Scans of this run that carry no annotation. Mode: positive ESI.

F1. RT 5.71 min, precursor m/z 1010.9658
122.071, 5 / 124.087, 15 / 141.113, 18 / 167.093, 21 / 503.989, 47 / 504.991, 9 / 505.986, 100 / 506.989, 17 / 507.985, 42 / 508.988, 6.

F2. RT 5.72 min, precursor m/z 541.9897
122.072, 8 / 123.074, 4 / 124.051, 100 / 125.053, 11 / 140.082, 8 / 506.967, 7 / 507.949, 23 / 508.952, 4 / 521.981, 4.

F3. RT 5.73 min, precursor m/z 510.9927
96.056, 22 / 97.063, 11 / 110.071, 22 / 122.071, 7 / 124.087, 75 / 125.090, 8 / 141.114, 13 / 167.093, 35 / 168.096, 5 / 194.104, 4 / 210.099, 4 / 296.877, 13 / 507.985, 100 / 508.987, 37.

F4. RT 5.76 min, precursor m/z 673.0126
152.082, 6 / 179.129, 21 / 195.088, 15 / 222.135, 11 / 247.086, 5 / 259.087, 27 / 302.092, 46 / 303.096, 5 / 329.104, 5 / 334.118, 100 / 335.121, 12 / 361.129, 12 / 671.013, 12 / 673.012, 29.

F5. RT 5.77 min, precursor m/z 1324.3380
1308.087, 4 / 1308.332, 4 / 1324.336, 100.

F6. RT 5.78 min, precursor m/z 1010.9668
110.072, 5 / 122.071, 7 / 124.087, 15 / 141.114, 18 / 167.093, 20 / 194.104, 5 / 503.989, 45 / 504.992, 9 / 505.987, 100 / 506.990, 19 / 507.985, 42 / 508.988, 6.

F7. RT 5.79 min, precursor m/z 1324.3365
1307.838, 2 / 1308.092, 2 / 1308.336, 4 / 1308.590, 2 / 1324.335, 100.

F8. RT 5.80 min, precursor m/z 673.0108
152.082, 8 / 179.129, 19 / 195.089, 12 / 222.135, 9 / 259.086, 26 / 302.092, 42 / 303.095, 6 / 334.119, 100 / 335.121, 16 / 336.118, 4 / 361.129, 11 / 671.014, 10 / 673.012, 25.

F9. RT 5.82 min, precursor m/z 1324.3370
1307.827, 2 / 1308.082, 3 / 1308.324, 3 / 1308.584, 2 / 1324.334, 100.

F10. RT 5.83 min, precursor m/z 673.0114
152.082, 8 / 179.129, 18 / 195.088, 12 / 222.135, 10 / 259.086, 31 / 302.092, 43 / 303.094, 7 / 329.103, 5 / 334.118, 100 / 335.120, 15 / 336.116, 6 / 361.128, 11 / 671.012, 11 / 673.012, 26.

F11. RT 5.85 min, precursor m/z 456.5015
110.071, 6 / 130.078, 9 / 139.098, 100 / 140.102, 7 / 165.114, 10 / 208.996, 10 / 210.994, 7 / 254.054, 13 / 256.052, 14 / 364.981, 6 / 440.956, 6 / 442.953, 7 / 454.502, 8 / 456.501, 55.

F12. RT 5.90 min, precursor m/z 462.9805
98.072, 5 / 110.071, 100 / 111.074, 6 / 460.982, 18 / 462.980, 39.

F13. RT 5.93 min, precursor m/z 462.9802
98.071, 4 / 110.071, 100 / 111.074, 5 / 460.982, 20 / 462.980, 45.

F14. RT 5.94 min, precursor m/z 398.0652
110.071, 100 / 111.075, 6 / 396.067, 33 / 398.065, 40.

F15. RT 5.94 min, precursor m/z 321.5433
137.055, 22 / 187.070, 23 / 195.068, 63 / 196.076, 20 / 198.975, 25 / 200.973, 19 / 202.076, 16 / 259.087, 35 / 273.103, 21 / 274.110, 50 / 275.116, 21 / 313.033, 52 / 314.031, 100 / 315.031, 50.

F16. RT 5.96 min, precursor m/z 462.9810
110.071, 100 / 111.074, 5 / 460.982, 18 / 462.979, 43.

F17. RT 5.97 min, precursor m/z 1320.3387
1319.583, 22 / 1319.833, 48 / 1320.085, 89 / 1320.334, 100 / 1320.584, 94 / 1320.835, 76.

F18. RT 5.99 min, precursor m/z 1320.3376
1319.584, 18 / 1319.832, 51 / 1320.082, 87 / 1320.334, 100 / 1320.584, 87 / 1320.835, 62.

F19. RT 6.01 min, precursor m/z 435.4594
98.072, 15 / 110.071, 100 / 111.074, 6 / 127.098, 9 / 240.973, 6 / 242.971, 5 / 291.855, 7 / 292.881, 28 / 294.879, 51 / 295.883, 4 / 296.877, 24 / 332.859, 6 / 418.948, 6 / 435.459, 7.

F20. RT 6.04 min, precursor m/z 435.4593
98.071, 16 / 110.071, 100 / 111.074, 6 / 127.098, 10 / 240.973, 5 / 242.971, 5 / 291.855, 7 / 292.881, 28 / 294.879, 54 / 295.883, 5 / 296.877, 26 / 332.859, 6 / 418.948, 6 / 435.459, 9.

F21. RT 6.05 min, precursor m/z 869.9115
98.071, 10 / 110.071, 100 / 111.074, 5 / 127.098, 14 / 867.913, 20 / 869.911, 30.

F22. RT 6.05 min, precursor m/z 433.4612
98.071, 14 / 110.071, 100 / 111.074, 5 / 127.098, 9 / 240.973, 6 / 242.971, 5 / 291.855, 7 / 292.881, 33 / 294.879, 56 / 296.877, 19 / 306.879, 5 / 332.858, 6 / 417.949, 5 / 418.948, 8.

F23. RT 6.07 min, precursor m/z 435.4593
98.072, 19 / 110.071, 100 / 111.074, 7 / 127.098, 12 / 240.973, 7 / 242.971, 6 / 291.856, 8 / 292.881, 33 / 294.879, 65 / 295.883, 6 / 296.877, 31 / 332.858, 8 / 418.948, 8 / 435.459, 10.

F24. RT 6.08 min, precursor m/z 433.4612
98.071, 14 / 110.071, 100 / 111.074, 5 / 127.098, 9 / 240.973, 6 / 242.971, 5 / 291.856, 7 / 292.881, 34 / 294.879, 59 / 296.877, 20 / 306.878, 5 / 332.858, 6 / 417.949, 6 / 418.948, 8.

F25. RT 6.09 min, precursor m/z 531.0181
98.071, 14 / 110.072, 100 / 127.098, 9 / 529.019, 20 / 531.017, 44.

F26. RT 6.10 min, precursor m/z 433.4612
98.072, 17 / 110.071, 100 / 111.074, 6 / 127.098, 11 / 225.951, 5 / 240.973, 7 / 242.971, 5 / 291.856, 8 / 292.881, 37 / 294.879, 61 / 296.877, 21 / 332.858, 7 / 417.949, 6 / 418.948, 9.

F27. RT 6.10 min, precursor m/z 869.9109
98.071, 11 / 110.071, 100 / 111.074, 6 / 127.098, 15 / 137.082, 4 / 183.112, 4 / 867.912, 22 / 869.910, 31.

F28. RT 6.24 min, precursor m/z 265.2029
110.071, 100 / 111.074, 6 / 265.202, 57.

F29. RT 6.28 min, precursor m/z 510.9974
98.072, 28 / 110.072, 99 / 111.056, 12 / 124.087, 10 / 127.098, 25 / 128.071, 11 / 152.083, 14 / 240.974, 11 / 242.971, 11 / 292.882, 51 / 294.880, 100 / 296.877, 48 / 342.052, 13 / 510.997, 30.

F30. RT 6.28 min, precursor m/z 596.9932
202.085, 18 / 203.092, 11 / 214.085, 10 / 215.093, 100 / 216.097, 13 / 232.120, 7 / 258.099, 23 / 301.105, 6 / 594.995, 21 / 596.992, 47.

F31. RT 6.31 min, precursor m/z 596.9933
110.071, 7 / 202.085, 18 / 203.093, 14 / 214.086, 10 / 215.093, 100 / 216.096, 15 / 232.120, 7 / 258.099, 22 / 301.105, 6 / 594.995, 23 / 596.992, 49.

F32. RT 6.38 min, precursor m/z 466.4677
80.050, 13 / 98.071, 13 / 110.071, 96 / 137.082, 28 / 153.077, 20 / 278.884, 13 / 292.881, 50 / 294.879, 100 / 296.021, 11 / 296.877, 48 / 297.020, 22 / 298.019, 11 / 422.938, 21 / 466.467, 42.

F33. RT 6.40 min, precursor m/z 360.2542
176.108, 5 / 207.125, 79 / 208.130, 13 / 360.254, 100.

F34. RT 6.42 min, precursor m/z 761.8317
276.886, 14 / 278.884, 34 / 280.882, 11 / 292.881, 20 / 294.879, 42 / 296.877, 17 / 396.958, 9 / 420.940, 17 / 422.938, 35 / 424.936, 14 / 449.949, 18 / 451.948, 9 / 759.832, 63 / 761.831, 100.

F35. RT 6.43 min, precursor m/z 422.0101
97.064, 6 / 98.072, 22 / 109.064, 7 / 110.071, 100 / 111.075, 6 / 127.098, 20 / 381.056, 9 / 383.054, 9 / 412.004, 9 / 413.004, 9 / 420.011, 11 / 422.009, 37.

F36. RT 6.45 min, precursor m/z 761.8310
276.886, 12 / 278.884, 29 / 280.881, 13 / 292.881, 20 / 294.879, 42 / 296.876, 14 / 350.953, 9 / 396.958, 9 / 420.940, 15 / 422.937, 38 / 424.936, 14 / 449.948, 16 / 759.831, 60 / 761.830, 100.

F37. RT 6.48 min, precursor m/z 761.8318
276.886, 17 / 278.884, 38 / 280.882, 16 / 292.881, 24 / 294.879, 52 / 296.877, 20 / 350.954, 9 / 396.958, 10 / 420.939, 17 / 422.938, 38 / 424.937, 14 / 449.949, 19 / 759.832, 63 / 761.831, 100.

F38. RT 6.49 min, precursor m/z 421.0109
97.063, 5 / 98.071, 21 / 109.063, 7 / 110.071, 100 / 111.075, 5 / 127.098, 18 / 381.056, 5 / 383.054, 7 / 412.006, 7 / 413.004, 6 / 421.010, 34.

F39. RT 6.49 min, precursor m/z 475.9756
95.061, 18 / 98.072, 4 / 110.072, 100 / 111.074, 6 / 112.087, 12 / 138.066, 8 / 294.879, 7 / 473.977, 18 / 475.975, 44.

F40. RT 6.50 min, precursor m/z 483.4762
98.071, 78 / 110.071, 100 / 124.087, 16 / 127.098, 75 / 276.887, 16 / 278.884, 28 / 292.881, 23 / 294.879, 48 / 296.877, 22 / 473.472, 23 / 474.471, 32 / 475.470, 21 / 481.477, 12 / 483.476, 73.

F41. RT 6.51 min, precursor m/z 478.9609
95.061, 12 / 98.071, 5 / 110.071, 100 / 111.074, 7 / 112.087, 7 / 138.066, 5 / 294.879, 5 / 475.975, 41 / 476.971, 11.

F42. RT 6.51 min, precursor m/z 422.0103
97.064, 5 / 98.071, 22 / 109.064, 8 / 110.072, 100 / 111.075, 5 / 127.098, 24 / 381.057, 5 / 383.055, 6 / 412.006, 7 / 413.006, 7 / 420.012, 8 / 422.009, 32.

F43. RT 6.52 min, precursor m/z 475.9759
95.061, 5 / 98.072, 5 / 110.071, 100 / 111.074, 6 / 473.977, 19 / 475.975, 45.

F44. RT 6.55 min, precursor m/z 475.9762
98.071, 5 / 110.071, 100 / 111.074, 6 / 473.977, 20 / 475.975, 46.

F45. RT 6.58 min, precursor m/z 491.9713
98.071, 11 / 110.071, 100 / 111.075, 5 / 127.098, 12 / 153.077, 8 / 294.879, 6 / 489.972, 18 / 491.970, 37.

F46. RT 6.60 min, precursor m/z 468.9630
98.072, 18 / 110.071, 100 / 112.051, 8 / 126.067, 22 / 127.098, 12 / 143.093, 9 / 239.961, 20 / 294.879, 14 / 320.877, 20 / 458.960, 10 / 459.958, 8 / 460.960, 11 / 466.982, 20 / 468.963, 35.

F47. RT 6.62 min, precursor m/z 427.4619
98.071, 12 / 110.071, 100 / 111.074, 5 / 127.098, 8 / 251.965, 6 / 253.964, 5 / 276.886, 17 / 278.884, 31 / 280.882, 16 / 404.944, 4 / 406.942, 11 / 408.941, 5 / 425.463, 4 / 427.461, 35.

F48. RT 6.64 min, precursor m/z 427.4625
98.072, 13 / 110.071, 100 / 111.074, 6 / 127.098, 8 / 251.965, 5 / 253.964, 5 / 276.886, 17 / 278.884, 31 / 280.882, 15 / 404.945, 5 / 406.943, 10 / 408.941, 5 / 425.463, 5 / 427.461, 35.

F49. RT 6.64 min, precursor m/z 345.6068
83.086, 4 / 98.060, 14 / 210.185, 100 / 211.189, 16 / 212.199, 6.

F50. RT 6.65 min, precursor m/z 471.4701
98.071, 16 / 110.071, 100 / 124.087, 8 / 127.098, 13 / 292.881, 13 / 294.879, 29 / 296.877, 14 / 459.961, 6 / 460.961, 4 / 468.470, 5 / 468.966, 15 / 469.468, 7 / 469.964, 8 / 471.468, 5.

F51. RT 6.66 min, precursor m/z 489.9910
96.056, 22 / 97.063, 12 / 110.071, 48 / 124.087, 100 / 125.090, 7 / 141.114, 23 / 167.093, 21 / 278.884, 4 / 487.993, 37 / 489.990, 83.

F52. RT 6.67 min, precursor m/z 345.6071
83.086, 4 / 98.060, 15 / 210.185, 100 / 211.188, 14 / 337.092, 4.

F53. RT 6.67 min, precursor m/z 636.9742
86.097, 17 / 224.991, 2 / 226.989, 2 / 270.049, 2 / 272.047, 2 / 379.001, 4 / 381.000, 7 / 382.998, 2 / 408.995, 2 / 634.975, 32 / 636.973, 100.

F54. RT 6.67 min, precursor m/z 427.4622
98.072, 12 / 110.071, 100 / 111.074, 6 / 127.098, 11 / 251.965, 5 / 253.963, 4 / 276.886, 17 / 278.884, 35 / 280.882, 15 / 404.944, 5 / 406.943, 10 / 408.941, 5 / 427.461, 38.

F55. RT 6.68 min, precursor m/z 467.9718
98.072, 19 / 110.071, 100 / 124.051, 9 / 124.087, 35 / 127.098, 19 / 141.114, 12 / 278.883, 7 / 292.881, 13 / 294.879, 18 / 296.877, 7 / 458.964, 11 / 459.962, 9 / 460.964, 12 / 467.971, 38.

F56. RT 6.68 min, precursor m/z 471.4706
98.071, 17 / 110.071, 100 / 124.087, 14 / 127.098, 14 / 278.884, 5 / 292.881, 11 / 294.879, 26 / 296.877, 12 / 459.962, 8 / 460.964, 8 / 468.472, 9 / 468.969, 27 / 469.470, 11 / 469.967, 11.

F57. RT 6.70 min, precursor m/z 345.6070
83.086, 4 / 98.060, 15 / 210.185, 100 / 211.189, 15 / 337.093, 4.

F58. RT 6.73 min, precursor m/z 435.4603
98.071, 13 / 110.071, 100 / 111.074, 5 / 127.098, 9 / 291.855, 6 / 292.881, 30 / 294.879, 59 / 295.883, 5 / 296.877, 28 / 332.858, 5 / 417.949, 5 / 418.948, 7 / 419.947, 5 / 435.459, 19.

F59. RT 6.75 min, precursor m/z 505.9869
96.056, 19 / 97.063, 6 / 110.072, 15 / 124.087, 100 / 125.090, 6 / 141.114, 25 / 167.093, 34 / 194.104, 5 / 292.881, 6 / 294.879, 11 / 296.877, 5 / 503.988, 37 / 505.986, 82.

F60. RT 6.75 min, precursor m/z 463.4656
97.064, 6 / 98.071, 20 / 109.064, 5 / 110.071, 100 / 111.075, 7 / 127.098, 18 / 451.959, 10 / 452.958, 7 / 460.467, 8 / 460.964, 73 / 461.466, 19 / 461.964, 47 / 463.464, 4.

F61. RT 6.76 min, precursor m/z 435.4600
98.071, 14 / 110.071, 100 / 111.075, 6 / 127.098, 10 / 291.856, 6 / 292.881, 29 / 294.879, 64 / 295.883, 5 / 296.877, 30 / 306.879, 5 / 332.858, 6 / 417.949, 5 / 418.948, 8 / 435.459, 18.

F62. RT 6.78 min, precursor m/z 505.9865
96.056, 21 / 97.063, 7 / 110.072, 17 / 124.087, 100 / 125.090, 7 / 141.114, 27 / 167.093, 37 / 194.104, 6 / 292.881, 6 / 294.879, 13 / 296.878, 6 / 503.988, 36 / 505.986, 80.

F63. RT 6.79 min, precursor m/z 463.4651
97.064, 6 / 98.072, 21 / 109.064, 6 / 110.072, 100 / 111.075, 7 / 127.098, 19 / 451.959, 9 / 452.959, 6 / 460.467, 7 / 460.965, 68 / 461.466, 17 / 461.964, 42.

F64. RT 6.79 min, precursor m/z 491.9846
98.072, 13 / 110.072, 100 / 124.051, 12 / 124.087, 57 / 125.083, 20 / 126.066, 10 / 127.099, 12 / 140.082, 31 / 141.114, 19 / 167.093, 18 / 475.970, 13 / 476.968, 10 / 489.990, 65 / 491.985, 49.

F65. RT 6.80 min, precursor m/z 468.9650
97.064, 8 / 98.071, 25 / 109.064, 7 / 110.072, 100 / 124.087, 12 / 126.066, 15 / 127.098, 14 / 143.093, 12 / 153.077, 14 / 278.884, 10 / 458.964, 8 / 460.964, 11 / 466.970, 16 / 468.966, 45.

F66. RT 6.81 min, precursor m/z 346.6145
98.061, 5 / 155.144, 8 / 210.186, 5 / 212.201, 100 / 213.205, 13.

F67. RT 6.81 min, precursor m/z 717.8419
276.887, 13 / 278.884, 31 / 280.883, 11 / 292.882, 19 / 294.879, 49 / 296.877, 19 / 352.969, 7 / 376.950, 17 / 378.948, 42 / 380.947, 15 / 403.960, 6 / 405.959, 13 / 715.844, 59 / 717.841, 100.

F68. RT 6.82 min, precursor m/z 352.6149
83.086, 5 / 98.060, 8 / 112.076, 11 / 167.143, 4 / 224.201, 100 / 225.205, 15 / 344.102, 4.

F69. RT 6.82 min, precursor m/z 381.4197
212.979, 10 / 214.978, 10 / 292.882, 52 / 293.893, 12 / 294.880, 100 / 296.878, 46 / 341.906, 10 / 342.905, 9 / 357.418, 9 / 358.417, 14 / 359.417, 11 / 374.935, 14 / 376.933, 30 / 378.930, 16.

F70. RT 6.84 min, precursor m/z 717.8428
240.973, 6 / 276.886, 16 / 278.884, 42 / 280.882, 18 / 292.881, 24 / 294.879, 56 / 296.876, 21 / 352.968, 8 / 376.950, 17 / 378.947, 40 / 380.946, 15 / 405.958, 12 / 715.842, 61 / 717.840, 100.

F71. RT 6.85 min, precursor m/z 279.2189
110.071, 100 / 111.074, 4 / 279.218, 46.

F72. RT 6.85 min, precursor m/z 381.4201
212.978, 13 / 214.976, 11 / 291.855, 10 / 292.881, 48 / 293.892, 13 / 294.879, 100 / 295.886, 11 / 296.877, 47 / 341.905, 9 / 358.416, 10 / 359.415, 11 / 374.934, 16 / 376.932, 30 / 378.930, 14.

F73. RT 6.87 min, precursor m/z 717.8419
276.886, 20 / 278.884, 46 / 280.882, 17 / 292.881, 21 / 294.878, 53 / 296.877, 21 / 361.921, 10 / 376.949, 16 / 378.947, 38 / 380.945, 13 / 405.958, 9 / 422.937, 8 / 715.842, 59 / 717.840, 100.

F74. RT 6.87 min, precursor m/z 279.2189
110.071, 100 / 111.074, 4 / 279.218, 50.

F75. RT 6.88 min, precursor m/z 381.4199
212.978, 12 / 214.975, 13 / 291.854, 8 / 292.881, 48 / 293.892, 10 / 294.878, 100 / 296.877, 43 / 340.906, 9 / 341.905, 13 / 358.417, 14 / 359.414, 11 / 374.933, 14 / 376.932, 28 / 378.930, 13.

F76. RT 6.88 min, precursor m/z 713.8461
84.044, 24 / 197.967, 32 / 240.973, 16 / 276.886, 100 / 278.884, 96 / 292.880, 92 / 294.878, 92 / 359.923, 24 / 361.920, 24 / 376.949, 55 / 378.947, 51 / 420.939, 19 / 422.938, 21 / 713.843, 61.

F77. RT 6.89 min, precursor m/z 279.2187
98.071, 5 / 110.071, 100 / 111.075, 4 / 279.217, 45.

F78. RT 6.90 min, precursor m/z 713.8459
84.045, 27 / 197.967, 38 / 276.886, 100 / 278.884, 91 / 292.881, 82 / 294.879, 80 / 330.860, 17 / 359.923, 28 / 361.921, 26 / 376.950, 51 / 378.948, 42 / 420.940, 22 / 422.938, 20 / 713.845, 52.

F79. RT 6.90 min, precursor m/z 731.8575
72.081, 25 / 276.886, 6 / 278.884, 17 / 292.882, 11 / 294.879, 26 / 296.877, 11 / 364.985, 7 / 366.984, 18 / 368.982, 6 / 390.966, 10 / 392.963, 25 / 394.961, 9 / 729.859, 65 / 731.857, 100.

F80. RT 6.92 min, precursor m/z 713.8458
84.045, 28 / 197.967, 41 / 276.886, 100 / 278.884, 93 / 292.881, 75 / 294.879, 71 / 332.858, 18 / 359.923, 33 / 361.921, 30 / 376.950, 40 / 378.948, 36 / 420.940, 27 / 422.938, 26 / 713.845, 48.

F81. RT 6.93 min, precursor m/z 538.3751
110.072, 4 / 124.051, 1 / 294.878, 2 / 296.877, 1 / 334.274, 1 / 502.355, 2 / 520.364, 11 / 521.368, 4 / 538.374, 100.

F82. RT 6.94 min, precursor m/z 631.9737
98.071, 4 / 110.072, 100 / 111.075, 7 / 124.087, 12 / 167.093, 27 / 292.881, 5 / 294.880, 8 / 296.878, 5 / 382.052, 14 / 384.049, 15 / 629.976, 23 / 631.973, 59.

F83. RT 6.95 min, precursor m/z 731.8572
72.081, 26 / 278.884, 13 / 280.882, 5 / 292.881, 12 / 294.879, 27 / 296.877, 10 / 364.985, 6 / 366.984, 18 / 368.983, 7 / 390.966, 10 / 392.964, 23 / 394.962, 9 / 729.859, 63 / 731.857, 100.

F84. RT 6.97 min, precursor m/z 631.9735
110.071, 100 / 111.074, 4 / 124.087, 13 / 127.098, 4 / 167.093, 24 / 278.884, 5 / 292.881, 4 / 294.879, 10 / 382.052, 12 / 384.049, 12 / 628.977, 5 / 629.975, 21 / 631.973, 46.

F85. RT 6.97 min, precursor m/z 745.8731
86.097, 22 / 294.879, 10 / 350.966, 7 / 378.999, 13 / 381.000, 30 / 382.999, 12 / 404.982, 13 / 406.980, 29 / 408.978, 11 / 433.991, 6 / 449.986, 9 / 451.984, 4 / 743.875, 64 / 745.873, 100.

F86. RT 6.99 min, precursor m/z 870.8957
110.072, 100 / 111.074, 6 / 127.098, 5 / 532.003, 5 / 868.898, 16 / 870.896, 24.

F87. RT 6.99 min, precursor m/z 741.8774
86.097, 46 / 292.882, 21 / 294.879, 21 / 348.968, 14 / 350.966, 15 / 376.987, 14 / 379.002, 59 / 381.000, 58 / 404.982, 56 / 406.980, 58 / 431.993, 12 / 447.988, 19 / 449.986, 20 / 741.877, 100.

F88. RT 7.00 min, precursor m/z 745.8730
86.097, 19 / 294.879, 10 / 350.965, 7 / 378.999, 12 / 380.999, 28 / 382.998, 11 / 404.981, 11 / 406.979, 27 / 407.983, 4 / 408.977, 10 / 433.991, 5 / 449.985, 9 / 743.874, 66 / 745.873, 100.

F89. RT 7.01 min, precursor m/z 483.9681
98.071, 7 / 110.071, 65 / 124.051, 100 / 125.054, 6 / 127.098, 8 / 460.963, 5 / 465.958, 9 / 466.955, 39 / 467.457, 13 / 467.954, 57 / 468.456, 21 / 468.954, 40 / 469.455, 14 / 469.953, 11.

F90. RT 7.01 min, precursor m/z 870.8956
109.064, 5 / 110.071, 100 / 111.074, 5 / 127.098, 5 / 532.002, 4 / 868.897, 17 / 870.896, 24.

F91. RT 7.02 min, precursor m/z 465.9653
98.072, 18 / 110.071, 72 / 122.072, 28 / 124.051, 23 / 127.098, 13 / 276.886, 52 / 278.885, 100 / 280.882, 39 / 294.879, 15 / 448.955, 17 / 456.961, 17 / 457.960, 26 / 458.461, 12 / 458.959, 20.

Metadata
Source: Iotrochota (sponge)
Method: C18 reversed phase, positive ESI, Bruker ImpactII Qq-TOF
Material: frozen sponge tissue
Setting: Solomon Islands
Extract: dichloromethane-methanol (1:1)
Study: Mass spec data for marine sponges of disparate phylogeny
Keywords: Marine sponge, Natural products
Accession: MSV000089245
